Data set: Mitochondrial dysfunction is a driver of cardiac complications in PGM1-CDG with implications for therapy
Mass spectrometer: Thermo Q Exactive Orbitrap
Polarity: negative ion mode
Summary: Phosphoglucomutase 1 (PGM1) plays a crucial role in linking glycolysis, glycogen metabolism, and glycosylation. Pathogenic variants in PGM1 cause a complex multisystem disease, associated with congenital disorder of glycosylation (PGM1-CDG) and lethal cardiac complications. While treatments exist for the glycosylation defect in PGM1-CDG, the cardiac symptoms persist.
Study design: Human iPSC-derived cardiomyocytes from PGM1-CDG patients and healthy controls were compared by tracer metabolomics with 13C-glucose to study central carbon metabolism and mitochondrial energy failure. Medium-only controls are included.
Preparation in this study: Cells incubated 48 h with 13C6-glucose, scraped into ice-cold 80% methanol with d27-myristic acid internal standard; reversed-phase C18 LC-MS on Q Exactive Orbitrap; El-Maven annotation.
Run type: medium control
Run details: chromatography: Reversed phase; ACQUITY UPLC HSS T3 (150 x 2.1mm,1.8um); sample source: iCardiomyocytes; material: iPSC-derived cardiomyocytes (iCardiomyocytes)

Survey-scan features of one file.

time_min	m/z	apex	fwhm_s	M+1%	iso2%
27.23	435.286	2.8e6	10	27	-
27.23	607.506	5.4e5	7	-	-
27.23	385.226	3.8e5	16	-	-
27.23	251.152	2.8e6	12	15	-
27.23	386.254	1.8e6	35	-	-
27.23	293.223	9.0e5	18	-	-
27.23	386.327	7.5e5	13	-	-
27.24	169.123	1.0e6	20	-	-
27.25	316.212	1.1e6	16	-	-
27.25	316.168	3.8e5	17	-	-
27.26	323.186	1.6e6	10	-	-
27.26	325.158	8.3e5	8	-	-
27.27	329.244	3.6e6	11	18	-
27.27	385.306	1.0e6	23	-	-
27.27	355.223	8.6e5	34	-	-
27.27	387.257	4.0e5	26	-	-
27.28	227.213	1.1e6	9	-	-
27.28	364.260	8.1e5	12	-	-
27.29	666.615	1.5e6	10	44	-
27.29	283.202	4.0e5	23	-	-
27.30	375.278	3.2e6	16	22	-
27.30	252.160	2.0e6	21	-	-
27.30	426.322	6.8e5	13	-	-
27.30	324.290	3.8e5	13	-	-
27.31	326.296	4.7e5	9	-	-
27.32	267.208	5.7e5	14	-	-
27.32	427.354	4.4e5	27	-	-
27.33	410.254	7.3e5	60	-	-
27.33	190.124	6.3e5	14	-	-
27.34	238.181	1.3e6	15	-	-
27.34	377.275	1.0e6	16	-	-
27.34	234.150	1.0e6	15	-	-
27.34	213.197	7.0e5	15	-	-
27.34	304.168	3.6e5	11	-	-
27.35	609.522	1.8e6	7	37	-
27.35	595.506	6.0e5	6	-	-
27.35	495.344	5.7e5	17	-	-
27.36	224.166	6.0e6	15	14	-
27.36	328.212	4.9e6	14	19	-
27.37	264.197	3.5e6	18	16	-
27.37	370.223	9.2e5	24	-	-
27.38	330.228	4.1e6	21	18	-
27.38	339.301	2.6e6	21	23	-
27.38	318.183	2.0e6	14	17	-
27.38	283.110	5.2e5	7	-	-
27.38	566.455	4.4e5	21	-	-
27.38	209.106	3.6e5	13	-	-
27.39	270.207	5.8e6	19	18	-
27.41	299.233	3.3e6	13	19	-
27.41	413.265	3.7e5	70	-	-
27.42	312.179	3.4e6	10	14	-
27.42	570.486	1.9e6	7	34	-
27.42	499.375	8.1e5	9	-	-
27.42	396.323	6.7e5	16	-	-
27.42	557.491	4.1e5	6	-	-
27.42	248.202	3.7e5	31	-	-
27.43	513.391	3.9e6	8	28	-
27.43	126.129	2.7e6	11	-	-
27.43	314.197	1.3e6	20	22	-
27.43	329.207	9.0e5	13	-	-
27.43	389.301	6.2e5	12	-	-
27.43	461.359	6.0e5	6	-	-
27.44	501.391	7.4e5	7	-	-
27.44	326.163	5.5e5	10	-	-
27.44	494.396	5.2e5	9	-	-
27.44	483.342	3.6e5	6	-	-
27.45	297.218	3.4e6	20	20	-
27.46	509.360	2.7e6	14	30	-
27.46	131.944	2.5e6	269	-	-
27.46	320.180	6.9e5	13	-	-
27.46	315.265	5.8e5	22	-	-
27.46	362.280	1.4e6	13	24	-
27.47	511.376	7.0e5	12	-	-
27.47	394.332	5.1e5	15	-	-
27.47	294.218	3.6e5	14	-	-
27.48	444.308	5.1e5	18	-	-
27.49	507.344	4.1e5	33	-	-
27.50	328.249	2.0e6	18	19	-
27.50	290.176	1.3e6	11	20	-
27.50	226.181	7.6e5	37	-	-
27.50	420.323	4.8e5	14	-	-
27.52	361.249	5.0e5	14	-	-
27.53	254.212	2.1e6	12	14	-
27.53	451.281	4.0e5	63	-	-
27.55	314.233	2.1e6	16	19	-
27.56	337.285	2.6e6	14	24	-
27.56	194.127	4.3e5	9	-	-
27.57	206.155	9.3e6	13	14	-
27.57	309.254	4.0e5	16	-	-
27.58	300.217	1.3e6	17	17	-
27.58	359.226	3.7e5	18	-	-
27.59	193.123	2.8e6	14	-	-
27.59	348.217	1.3e6	12	22	-
27.59	313.249	1.1e6	11	18	-
27.59	268.228	8.3e5	24	-	-
27.59	413.338	4.2e5	19	-	-
27.60	287.222	1.0e6	16	-	-
27.61	381.275	8.4e6	10	22	-
27.61	451.354	3.6e5	19	-	-
27.62	292.191	2.0e6	9	17	-
27.62	344.262	6.8e5	15	-	-
27.63	508.376	8.7e5	11	31	-
27.63	362.244	5.1e5	13	-	-
27.64	341.244	1.2e7	12	19	-
27.64	281.223	6.7e6	12	17	-
27.64	315.228	9.6e5	14	-	-
27.64	323.270	5.0e5	26	-	-
27.65	158.119	6.4e6	228	-	-
27.65	317.199	9.9e5	10	-	-
27.65	293.187	6.3e5	17	-	-
27.66	277.180	2.0e6	11	20	-
27.66	321.254	1.3e6	12	22	-
27.66	392.244	3.8e5	22	-	-
27.67	294.207	1.7e6	13	18	-
27.68	316.249	1.8e6	14	-	-
27.68	357.311	6.7e5	11	-	-
27.68	242.212	4.4e5	10	-	-
27.69	327.228	9.4e5	17	-	-
27.69	256.192	4.8e5	18	-	-
27.70	253.181	3.8e5	27	-	-
27.71	394.259	2.8e6	15	22	-
27.71	437.338	1.4e6	26	33	-
27.71	421.270	6.0e5	17	-	-
27.72	368.244	1.3e6	79	22	-
27.72	408.309	1.0e6	14	31	-
27.72	283.191	8.1e5	10	-	-
27.72	271.191	6.1e5	8	-	-
27.74	279.207	1.2e6	17	-	-
27.74	564.439	6.5e5	8	41	-
27.74	213.169	3.8e5	16	-	-
27.75	364.209	1.9e6	12	20	-
27.75	565.423	1.8e6	7	33	-
27.75	579.511	6.6e5	9	30	-
27.76	587.405	4.0e5	6	-	-
27.77	192.139	7.3e6	14	14	-
27.77	73.030	2.7e6	292	-	-
27.77	277.144	1.5e6	29	-	-
27.77	248.080	1.2e6	2	-	-
27.78	338.233	5.9e6	13	22	-
27.78	279.244	1.2e6	13	21	-
27.78	395.364	5.0e5	19	-	-
27.78	614.482	4.2e5	11	-	-
27.78	455.385	3.6e5	35	-	-
27.79	337.249	2.2e6	14	21	-
27.79	268.155	5.1e5	20	-	-
27.80	272.223	4.2e6	13	16	-
27.80	358.259	2.6e6	14	21	-
27.80	172.134	2.2e6	13	9	-
27.80	256.228	1.5e6	16	17	-
27.80	250.145	1.0e6	17	-	-
27.81	409.343	1.1e7	13	24	3
27.81	243.196	4.0e5	12	-	-
27.82	332.186	1.2e6	17	-	-
27.82	345.239	4.3e5	18	-	-
27.83	239.165	5.6e5	11	-	-
27.83	282.217	4.4e5	9	-	-
27.83	249.153	3.6e5	16	-	-
27.86	295.238	1.1e6	21	-	-
27.86	497.167	6.5e5	15	-	-
27.87	238.258	7.1e5	28	-	-
27.87	307.202	6.4e5	11	-	-
27.87	294.218	5.6e5	12	-	-
27.88	373.270	6.7e5	32	-	-
27.88	426.322	6.1e5	10	-	-
27.89	313.213	1.0e6	16	-	-
27.89	400.270	4.3e5	51	-	-
27.90	408.239	4.6e5	22	-	-
27.91	288.218	7.7e5	13	-	-
27.92	397.270	8.4e5	65	22	-
27.94	427.318	8.4e5	33	-	-
27.94	366.264	5.5e5	13	-	-
27.95	445.200	7.3e5	9	-	-
27.95	484.412	6.7e5	13	35	-
27.96	395.291	3.1e6	20	27	-
27.96	437.302	1.2e6	21	-	-
27.96	498.355	1.2e6	10	28	-
27.96	336.217	6.1e5	117	-	-
27.97	335.270	8.9e5	48	-	-
27.97	294.243	7.7e5	11	-	-
27.97	379.259	6.7e5	38	-	-
27.97	439.281	4.6e5	24	-	-
28.00	401.280	4.5e5	23	-	-
28.01	308.223	2.5e6	13	20	-
28.02	368.291	3.7e5	24	-	-
28.03	190.258	1.3e6	9	-	-
28.03	382.259	7.3e5	25	-	-
28.05	103.040	6.1e6	15	5	-
28.05	343.259	5.2e6	12	20	-
28.05	323.233	3.5e6	11	19	-
28.05	283.239	3.2e6	12	17	-
28.05	396.275	1.7e6	25	-	-
28.05	383.327	9.2e5	13	-	-
28.06	383.254	2.3e6	12	20	-
28.06	360.238	7.1e5	29	-	-
28.06	302.233	6.2e5	9	-	-
28.07	357.238	1.5e6	15	19	-
28.07	320.222	1.5e6	33	-	-
28.07	259.181	8.0e5	9	-	-
28.07	414.305	6.7e5	20	-	-
28.07	412.318	5.0e5	12	-	-
